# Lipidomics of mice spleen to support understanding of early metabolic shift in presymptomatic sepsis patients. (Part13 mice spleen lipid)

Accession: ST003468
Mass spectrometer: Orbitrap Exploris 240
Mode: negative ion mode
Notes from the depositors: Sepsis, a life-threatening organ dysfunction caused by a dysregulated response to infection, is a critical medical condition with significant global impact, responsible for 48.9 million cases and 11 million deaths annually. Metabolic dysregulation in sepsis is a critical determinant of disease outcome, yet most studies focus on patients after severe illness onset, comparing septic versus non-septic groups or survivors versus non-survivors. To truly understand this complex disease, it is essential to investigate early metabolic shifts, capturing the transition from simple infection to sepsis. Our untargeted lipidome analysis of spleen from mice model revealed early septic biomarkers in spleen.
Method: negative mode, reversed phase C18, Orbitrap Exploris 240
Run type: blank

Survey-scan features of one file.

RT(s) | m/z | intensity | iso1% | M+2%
488 | 246.965 | 3.6e4 | - | -
488 | 318.937 | 3.5e4 | - | -
488 | 238.871 | 3.3e4 | - | -
488 | 279.857 | 3.2e4 | - | -
488 | 319.889 | 3.2e4 | - | -
488 | 308.935 | 3.2e4 | - | -
488 | 1002.575 | 3.1e4 | - | -
488 | 391.887 | 2.7e4 | - | -
488 | 517.112 | 2.6e4 | - | -
488 | 280.905 | 2.4e4 | - | -
488 | 212.946 | 2.4e4 | - | -
488 | 379.156 | 2.2e4 | - | -
489 | 456.132 | 4.4e4 | - | -
489 | 985.522 | 3.7e4 | - | -
489 | 501.859 | 3.3e4 | - | -
489 | 505.137 | 3.3e4 | - | -
489 | 506.132 | 3.1e4 | - | -
489 | 988.530 | 3.0e4 | - | -
489 | 550.798 | 2.4e4 | - | -
489 | 298.156 | 2.3e4 | - | -
490 | 295.043 | 4.8e4 | - | -
490 | 574.177 | 4.0e4 | - | -
490 | 1131.524 | 3.6e4 | - | -
490 | 299.919 | 3.2e4 | - | -
490 | 522.195 | 2.9e4 | - | -
490 | 448.100 | 2.9e4 | - | -
490 | 277.821 | 2.3e4 | - | -
490 | 1056.518 | 4.7e4 | - | -
490 | 351.942 | 4.2e4 | - | -
490 | 1001.565 | 4.2e4 | - | -
490 | 513.169 | 3.7e4 | - | -
490 | 514.164 | 3.3e4 | - | -
490 | 979.572 | 3.1e4 | - | -
490 | 250.980 | 2.9e4 | - | -
490 | 227.493 | 2.1e4 | - | -
491 | 814.594 | 5.5e4 | - | -
491 | 274.960 | 5.1e4 | - | -
491 | 626.253 | 5.0e4 | - | -
491 | 855.562 | 4.8e4 | 69 | 69
491 | 313.054 | 4.8e4 | - | -
491 | 923.549 | 3.2e4 | - | -
491 | 1193.496 | 2.5e4 | - | -
491 | 986.526 | 2.3e4 | - | -
492 | 1125.507 | 5.3e4 | - | -
492 | 1057.519 | 5.1e4 | 59 | -
492 | 911.584 | 3.8e4 | - | -
492 | 1012.532 | 3.0e4 | - | -
492 | 300.004 | 2.6e4 | - | -
492 | 219.950 | 2.4e4 | - | -
492 | 917.537 | 5.0e4 | - | -
492 | 354.913 | 3.3e4 | - | -
492 | 211.949 | 3.3e4 | - | -
492 | 535.289 | 3.2e4 | - | -
492 | 933.521 | 2.9e4 | - | -
492 | 329.085 | 2.8e4 | - | -
492 | 441.891 | 2.7e4 | - | -
492 | 500.141 | 2.4e4 | - | -
492 | 225.002 | 2.1e4 | - | -
493 | 307.897 | 5.4e4 | - | -
493 | 608.331 | 4.4e4 | - | -
493 | 285.853 | 3.4e4 | - | -
493 | 1001.501 | 2.7e4 | - | -
493 | 248.849 | 2.7e4 | - | -
494 | 1064.539 | 3.2e4 | - | -
494 | 815.597 | 2.8e4 | - | -
494 | 987.520 | 2.2e4 | - | -
494 | 275.906 | 2.2e4 | - | -
494 | 465.247 | 3.3e4 | - | -
494 | 644.788 | 3.0e4 | - | -
494 | 254.917 | 2.7e4 | - | -
494 | 454.134 | 2.4e4 | - | -
494 | 526.849 | 2.2e4 | - | -
495 | 202.940 | 2.8e4 | - | -
495 | 420.068 | 2.7e4 | - | -
495 | 560.886 | 2.2e4 | - | -
497 | 432.857 | 2.5e4 | - | -
497 | 436.877 | 2.5e4 | - | -
497 | 246.853 | 2.2e4 | - | -
497 | 284.898 | 2.1e4 | - | -
498 | 482.811 | 4.7e4 | - | -
498 | 550.798 | 3.6e4 | - | -
498 | 262.857 | 2.8e4 | - | -
498 | 299.905 | 2.7e4 | - | -
498 | 722.795 | 2.6e4 | - | -
498 | 254.924 | 2.2e4 | - | -
498 | 201.849 | 2.2e4 | - | -
498 | 305.900 | 2.9e4 | - | -
498 | 525.866 | 2.4e4 | - | -
498 | 300.004 | 2.3e4 | - | -
499 | 514.833 | 2.1e4 | - | -
500 | 309.895 | 2.3e4 | - | -
500 | 541.839 | 2.2e4 | - | -
502 | 650.794 | 2.5e4 | - | -
503 | 234.912 | 2.8e4 | - | -
504 | 790.784 | 2.2e4 | - | -
504 | 488.828 | 2.1e4 | - | -
504 | 419.074 | 2.3e4 | - | -
504 | 780.759 | 2.2e4 | - | -
504 | 326.946 | 2.1e4 | - | -
505 | 214.783 | 2.9e4 | - | -
